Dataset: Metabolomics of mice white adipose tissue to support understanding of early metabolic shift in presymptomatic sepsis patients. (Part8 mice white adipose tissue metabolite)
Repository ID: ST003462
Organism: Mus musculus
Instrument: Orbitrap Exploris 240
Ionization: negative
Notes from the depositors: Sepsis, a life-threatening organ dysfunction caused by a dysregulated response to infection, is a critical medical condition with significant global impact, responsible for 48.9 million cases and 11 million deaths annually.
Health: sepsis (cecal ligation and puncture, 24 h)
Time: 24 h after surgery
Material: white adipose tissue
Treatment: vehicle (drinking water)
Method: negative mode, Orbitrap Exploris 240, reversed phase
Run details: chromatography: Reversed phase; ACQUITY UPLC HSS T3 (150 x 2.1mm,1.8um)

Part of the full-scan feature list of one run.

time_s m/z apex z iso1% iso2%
79 221.842 3.0e5 - - -
80 275.907 7.9e5 - - -
80 219.845 4.2e5 - - -
80 382.921 2.6e5 - - -
80 380.924 2.4e5 - - -
81 309.887 2.3e6 1 4 64
81 273.910 1.7e6 - - -
81 345.864 8.5e5 1 6 98
81 255.822 6.3e5 - - -
81 257.819 6.1e5 - - -
81 334.076 3.5e5 - - -
81 313.881 2.5e5 - - -
81 344.947 2.4e5 - - -
81 259.816 2.4e5 - - -
81 215.905 5.1e6 1 2 64
81 185.022 4.1e6 1 4 1
81 68.996 1.1e6 - - -
81 219.899 5.2e5 - - -
81 213.910 3.0e5 - - -
81 170.833 2.4e5 - - -
82 132.868 1.3e6 - - -
82 179.928 1.1e6 - - -
82 256.059 9.7e5 1 9 31
82 155.874 5.1e5 - - -
82 152.002 4.3e5 - - -
82 157.872 3.4e5 - - -
82 181.925 3.1e5 - - -
82 110.976 2.5e5 - - -
82 225.934 2.4e5 - - -
83 112.986 2.4e6 1 2 -
83 191.073 5.7e5 - - -
83 189.957 2.9e5 - - -
83 300.040 2.2e5 - - -
83 134.865 1.2e6 - - -
83 215.160 7.7e5 1 8 -
83 152.120 3.9e5 - - -
83 136.863 3.9e5 - - -
84 126.881 4.6e5 1 5 65
84 206.103 3.8e5 1 8 -
84 170.871 3.6e5 - - -
84 172.868 2.5e5 - - -
84 146.082 2.4e5 - - -
84 136.910 2.2e5 - - -
86 125.873 1.6e6 - - -
86 217.866 1.4e6 1 3 27
86 207.837 1.3e6 1 2 31
86 205.840 1.3e6 - - -
86 197.808 9.0e5 1 2 49
86 195.811 6.7e5 1 2 -
86 161.850 4.8e5 - - -
86 255.822 2.7e5 - - -
87 163.847 4.6e5 - - -
87 219.845 3.5e5 - - -
87 257.819 2.5e5 - - -
88 344.947 4.8e5 1 8 63
88 256.059 3.3e5 - - -
88 334.076 2.4e5 - - -
91 215.869 1.7e6 - - -
91 127.870 9.6e5 1 2 17
91 346.963 5.8e5 - - -
91 310.987 3.7e5 - - -
91 348.960 3.4e5 - - -
91 197.902 3.1e5 - - -
92 222.098 6.5e5 1 9 -
92 287.926 4.2e5 - - -
92 297.955 3.3e5 - - -
92 336.091 2.7e5 - - -
92 289.923 2.5e5 - - -
92 258.075 2.3e5 - - -
93 88.040 2.9e6 1 3 -
93 235.926 2.2e6 1 5 -
93 145.931 1.6e6 1 2 1
93 231.932 1.6e6 - - -
93 425.081 1.5e6 - - -
93 187.942 1.3e6 - - -
93 130.062 1.1e6 - - -
93 206.973 8.8e5 - - -
93 68.996 6.0e5 - - -
93 198.936 6.0e5 - - -
93 87.009 2.2e5 - - -
93 305.013 2.9e6 1 8 2
93 112.986 2.8e6 1 2 -
93 226.996 2.3e6 1 7 34
93 173.009 1.1e6 - - -
93 99.009 6.7e5 - - -
93 129.019 2.9e5 - - -
93 287.002 2.8e5 - - -
93 89.024 2.8e5 - - -
93 191.020 2.6e5 - - -
93 111.009 2.5e5 - - -
93 142.999 2.1e5 - - -
93 347.025 2.1e5 - - -
94 315.885 9.4e5 1 6 64
94 279.908 3.0e5 - - -
94 325.913 2.8e5 1 9 30
94 254.015 2.4e5 - - -
103 205.840 8.5e5 - - -
103 219.863 2.2e5 - - -
103 215.869 2.1e6 1 2 62
103 125.873 1.7e6 - - -
